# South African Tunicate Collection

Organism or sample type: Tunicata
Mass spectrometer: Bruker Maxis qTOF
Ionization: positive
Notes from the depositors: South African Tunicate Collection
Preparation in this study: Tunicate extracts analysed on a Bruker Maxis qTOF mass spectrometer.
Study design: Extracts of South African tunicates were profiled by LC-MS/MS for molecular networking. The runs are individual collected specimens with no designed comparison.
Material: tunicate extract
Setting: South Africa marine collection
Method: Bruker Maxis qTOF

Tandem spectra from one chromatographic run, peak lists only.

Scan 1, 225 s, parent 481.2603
dominant: 481.263 | minor: 479.230,396.869,232.961

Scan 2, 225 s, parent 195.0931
dominant: 195.092 | minor: 193.157,178.059,177.068,163.086,155.969,149.005,117.048

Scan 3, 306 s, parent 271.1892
dominant: 271.188 | minor: 269.098,265.134,253.136,251.096,242.289,242.069,234.079,233.081,215.071,187.006,182.981,158.152,154.078,148.150,147.123,119.085

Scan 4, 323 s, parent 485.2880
dominant: 261.112 | intermediate: 467.323,466.319,430.289,412.287 | minor: 470.291,469.211,449.307,448.302,431.299,413.285,371.698,357.086,337.252,301.836,279.064,233.113,157.104

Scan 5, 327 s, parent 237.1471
dominant: 237.147,235.206 | minor: 210.121,205.122,193.023,163.115,163.076,138.960,137.057,137.023,136.089,105.032

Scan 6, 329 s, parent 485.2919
dominant: 448.308,430.293,412.283,261.112 | intermediate: 485.285,470.284,466.312,455.168,427.188,414.289,413.273,345.195,271.126,247.129,247.092,242.145,197.120,173.075

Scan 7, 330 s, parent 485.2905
dominant: 448.305,430.293,412.282,319.243,261.111 | intermediate: 485.291,483.286,467.312,466.316,432.156,413.268,371.714,357.087,338.254,337.247,261.150,199.145,161.156

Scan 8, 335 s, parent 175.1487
dominant: 175.149 | minor: 173.077,159.128,159.083,158.004,157.102,155.090,147.115,145.084,133.101,133.064,132.000,121.099,119.087,107.084,106.078,105.068,91.052

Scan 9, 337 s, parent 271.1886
dominant: 271.188 | intermediate: 262.143 | minor: 269.177,269.127,261.132,257.733,253.139,248.780,244.168,244.133,227.131,220.135,220.105,199.099,193.090,186.135,184.122,121.107

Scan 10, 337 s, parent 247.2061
dominant: 247.206 | intermediate: 137.094 | minor: 245.149,213.174,211.208,205.121,203.155,197.939,178.129,168.112,162.105,147.077,136.095,135.082,128.062,121.067,115.019,107.086

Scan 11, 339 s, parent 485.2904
dominant: 466.318,412.284 | intermediate: 485.293,470.286,467.327,448.305,431.299,430.295,413.282,337.251,319.243,227.146,209.133,158.080 | minor: 414.289,261.112,227.182,147.115

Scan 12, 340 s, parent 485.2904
dominant: 485.289,466.317,412.285 | intermediate: 470.289,468.315,467.314,448.308,431.295,430.297,413.283,338.257,337.252,320.242,319.245,261.112,252.157,213.167,158.080

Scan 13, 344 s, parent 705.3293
dominant: 483.206,279.093 | intermediate: 653.292,597.224,541.164,505.142,484.207,393.114,375.101,357.089,297.102,261.080 | minor: 598.228,523.164,487.228,431.161,298.102,280.096

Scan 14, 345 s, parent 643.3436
dominant: 333.168 | intermediate: 337.104,334.172 | minor: 517.232,424.050,354.023,338.110,337.227,336.188,335.179,331.154,331.112,331.004,329.190,277.097,262.091,209.122,109.110

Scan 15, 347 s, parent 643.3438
dominant: 333.168 | intermediate: 337.103,334.171 | minor: 641.282,624.862,494.073,433.177,417.121,338.113,337.159,335.183,331.203,330.159,311.195,302.058,297.086,187.114,147.086

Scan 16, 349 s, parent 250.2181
dominant: 248.212,190.058,163.113,145.010,137.097,95.090,91.060 | intermediate: 235.093,234.138,227.940,192.138,189.089,177.127,163.021,150.106,149.102,138.098,123.083

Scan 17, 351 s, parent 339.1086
dominant: 337.106 | intermediate: 337.198 | minor: 339.106,335.187,314.082,297.112,293.171,281.010,237.144,233.100,213.090,185.036,111.047

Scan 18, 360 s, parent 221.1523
dominant: 149.024 | intermediate: 177.056 | minor: 221.152,219.142,201.125,179.106,178.107,169.057,163.073,161.101,155.947,150.027,149.136,146.065,138.082,121.103,121.069,80.939

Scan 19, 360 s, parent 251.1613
dominant: 249.222 | intermediate: 249.150 | minor: 234.216,234.128,233.131,219.086,179.111,173.102,171.119,163.113,157.020,149.098,137.094,136.088,135.078,123.080,95.047,75.979

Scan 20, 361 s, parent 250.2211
dominant: 250.220 | intermediate: 248.170,155.069,149.117,138.103,137.094,136.086,133.105,107.082,94.998 | minor: 248.208,216.167,177.130,171.116,163.013,150.100,135.082,99.045

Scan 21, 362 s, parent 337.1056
dominant: 337.106 | intermediate: 335.182 | minor: 335.298,335.261,335.109,334.174,319.229,317.162,309.902,293.170,271.079,177.049,136.081,133.071,113.074

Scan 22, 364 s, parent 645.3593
dominant: 335.184,333.168 | intermediate: 337.105,336.189,334.171 | minor: 643.283,611.260,353.153,338.108,337.188,330.226,313.195,297.092,295.194,267.191,237.121,220.105,145.050

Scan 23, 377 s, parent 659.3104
dominant: 659.309,349.141 | intermediate: 385.152,367.137,333.168 | minor: 512.188,386.163,355.144,354.199,353.181,351.212,350.144,348.159,323.153,313.209,311.090,293.063,194.088

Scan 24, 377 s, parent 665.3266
dominant: 355.150 | intermediate: 665.326,333.166 | minor: 663.253,647.339,645.324,385.145,373.163,367.148,356.152,353.177,353.083,352.143,349.125,337.101,299.087,297.093,255.132

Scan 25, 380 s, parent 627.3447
dominant: 337.105,333.168 | intermediate: 334.172 | minor: 624.371,617.327,573.723,556.125,338.107,337.231,335.174,319.164,317.173,315.158,315.131,314.071,311.099,271.203,247.921

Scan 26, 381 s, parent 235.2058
dominant: 235.207 | intermediate: 233.123,219.175,217.159,216.143,210.069,184.090,179.154,179.108,165.203,149.099,143.080,138.097,136.121,122.071,109.029,80.020,55.028

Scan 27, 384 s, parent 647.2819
dominant: 337.106 | minor: 338.110,333.167

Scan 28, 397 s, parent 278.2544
dominant: 278.255,276.237,221.122,149.097 | intermediate: 263.168,262.150,261.145,238.091,235.165,233.119,218.095,192.147,192.115,178.133,177.131,154.122,137.097,109.101

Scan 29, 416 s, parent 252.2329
dominant: 252.234 | minor: 250.224,235.209,235.168,234.198,224.204,220.204,181.089,163.047,161.146,148.111,140.107,138.047,109.101,108.082,107.086,95.084,91.053

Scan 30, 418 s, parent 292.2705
dominant: 292.272 | intermediate: 290.248,286.232,275.205,267.053,239.127,233.117,223.149,221.116,192.175,184.072,173.131,151.106,150.108,149.099,145.065,139.112,134.115

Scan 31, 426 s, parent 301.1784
dominant: 301.177 | intermediate: 299.163 | minor: 297.107,285.299,284.273,282.279,265.178,264.036,261.080,253.118,189.056,183.099,163.110,159.117,145.099

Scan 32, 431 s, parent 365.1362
dominant: 365.137 | intermediate: 260.175 | minor: 363.312,363.212,350.302,343.214,325.018,315.109,236.272,221.986,191.116,189.165,163.112,163.023,157.089,151.042,105.068,95.091

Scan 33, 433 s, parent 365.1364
dominant: 365.137 | minor: 363.314,363.246,363.205,363.173,363.097,349.274,348.139,329.205,318.151,309.088,285.147,147.997,141.021,139.109

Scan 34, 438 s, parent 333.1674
dominant: 333.167 | intermediate: 149.058 | minor: 331.291,331.189,331.146,318.278,313.168,304.175,295.297,293.204,284.288,191.074,179.109,178.080,177.143,163.144,160.117,150.064

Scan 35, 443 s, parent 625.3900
dominant: 625.386 | intermediate: 365.138,337.101 | minor: 531.583,379.295,371.168,369.243,366.132,353.170,349.060,335.171,333.176,322.867,313.240,313.194,303.123,282.069,245.195

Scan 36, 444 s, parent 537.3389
dominant: 537.338 | minor: 535.338,506.175,432.773,349.157,337.091,333.166,327.079,309.160,305.691,304.225,303.165,285.157,281.244,249.113,203.141,179.066,133.083

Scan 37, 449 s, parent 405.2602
dominant: 405.260 | minor: 383.326,383.276,380.205,378.219,376.246,361.193,319.132,299.091,298.749,276.155,275.199,235.164,217.167,195.172,193.095,157.083,113.135

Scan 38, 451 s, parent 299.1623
dominant: 299.162 | minor: 297.235,297.192,297.133,282.272,281.231,278.878,277.183,275.270,275.157,259.171,258.158,257.248,257.151,243.086,221.233,220.176,173.091

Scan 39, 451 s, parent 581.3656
dominant: 581.365 | minor: 510.286,509.270,430.211,380.190,369.235,365.141,312.115,307.093,303.190,301.142,300.164,299.161,235.134,182.182,128.058,111.040,68.102

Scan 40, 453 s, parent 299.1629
dominant: 299.163 | minor: 297.243,297.189,297.142,282.279,281.246,279.237,265.262,258.153,257.150,237.070,223.084,214.241,188.813,173.135,154.164,135.115,107.048

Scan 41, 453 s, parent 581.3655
dominant: 581.365 | minor: 418.222,377.197,368.744,365.133,338.196,327.171,321.214,317.203,307.207,303.150,302.148,301.141,300.158,299.167,258.193,218.165,113.055

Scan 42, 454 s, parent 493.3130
dominant: 493.314 | minor: 491.279,473.285,318.202,303.203,301.145,299.165,281.244,275.091,240.241,235.168,235.136,232.111,200.097,184.072,142.061,140.084,104.107

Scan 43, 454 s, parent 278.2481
dominant: 149.023 | intermediate: 278.248,221.117 | minor: 266.157,235.175,229.124,217.161,205.090,179.107,167.034,161.094,151.161,150.028,143.133,140.101,137.059,135.116,121.025

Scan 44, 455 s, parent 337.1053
dominant: 337.106 | minor: 335.188,335.149,335.119,329.179,321.319,321.244,320.363,299.160,298.162,281.247,276.280,227.130,221.115,205.115,182.117,180.151,161.093

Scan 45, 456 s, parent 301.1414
dominant: 301.141,299.161 | minor: 299.197,283.287,282.282,270.702,263.094,258.152,233.188,232.114,192.186,169.104,163.055,128.144,116.059

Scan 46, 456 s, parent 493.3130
dominant: 493.314 | intermediate: 184.073 | minor: 447.206,427.283,381.184,313.272,302.145,301.141,299.165,260.172,235.170,184.231,177.136,155.068,151.037,125.129,104.106,98.988

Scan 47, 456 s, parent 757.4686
dominant: 757.468 | minor: 755.511,754.518,754.368,366.125,365.132,361.244,235.175,184.073

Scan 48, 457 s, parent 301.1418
dominant: 301.141 | intermediate: 299.162 | minor: 285.198,283.274,283.139,282.282,247.245,245.088,233.074,187.079,146.070

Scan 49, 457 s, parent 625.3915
dominant: 625.392 | minor: 623.540,623.435,622.431,594.711,575.020,554.295,512.166,337.154,337.108,333.170,311.172,301.142,287.145,265.155,243.118,199.147,184.074

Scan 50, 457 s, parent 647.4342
dominant: 337.104 | intermediate: 647.438,366.143,365.135,333.171,233.191 | minor: 633.281,535.322,478.796,366.279,363.319,338.104,333.271,301.138,235.151,219.130,196.177,184.073

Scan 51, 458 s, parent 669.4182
dominant: 669.419 | minor: 666.458,648.447,637.854,413.287,407.172,381.171,366.133,365.133,361.242,353.211,338.113,337.109,327.233,235.081,200.108,163.077,143.086

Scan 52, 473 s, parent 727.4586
dominant: 727.459 | minor: 724.499,723.488,615.383,568.382,449.238,436.833,413.279,403.243,374.699,365.135,337.101,336.127,335.128,334.189,259.110,205.087,184.074

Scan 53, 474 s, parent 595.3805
dominant: 595.378 | intermediate: 315.191,301.142 | minor: 381.781,338.107,337.102,335.128,319.223,317.214,317.129,316.254,302.138,300.177,283.223,209.188,189.094,184.077,162.946

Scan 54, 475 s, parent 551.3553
dominant: 551.356 | intermediate: 301.146,161.136 | minor: 548.377,536.606,493.282,343.222,317.216,302.147,296.118,293.209,277.207,277.140,275.191,275.164,273.180,265.132,61.975

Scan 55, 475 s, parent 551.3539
dominant: 551.356 | intermediate: 301.141 | minor: 505.333,465.241,415.688,341.184,335.125,315.188,302.139,277.214,275.197,272.121,271.178,239.203,210.192,187.092,149.025,142.057

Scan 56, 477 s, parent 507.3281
dominant: 507.329,301.142 | intermediate: 302.143 | minor: 504.239,421.217,366.306,365.304,303.149,298.175,247.236,233.167,231.167,227.200,192.139,184.073,133.103,105.109,104.107

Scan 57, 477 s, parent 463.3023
dominant: 463.302 | intermediate: 209.188 | minor: 461.272,429.324,412.285,392.136,333.217,301.136,271.158,256.167,239.238,231.170,220.761,186.089,182.185,149.028,137.112,137.051

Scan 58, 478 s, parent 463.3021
dominant: 463.302 | minor: 461.307,461.269,430.288,379.205,359.219,255.170,253.224,253.177,247.173,245.185,233.073,231.177,209.187,186.125,182.191,155.111,112.999

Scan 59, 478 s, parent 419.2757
dominant: 419.275,209.192 | intermediate: 210.192 | minor: 417.212,383.258,273.135,227.202,225.174,224.127,211.199,209.112,181.124,171.063,161.136,149.059,144.057,133.090,97.096

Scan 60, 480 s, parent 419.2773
dominant: 419.278,209.190 | minor: 411.191,401.321,301.142,299.203,260.143,243.135,222.155,210.194,205.130,200.112,195.181,184.076,182.153,155.106,121.099,111.079
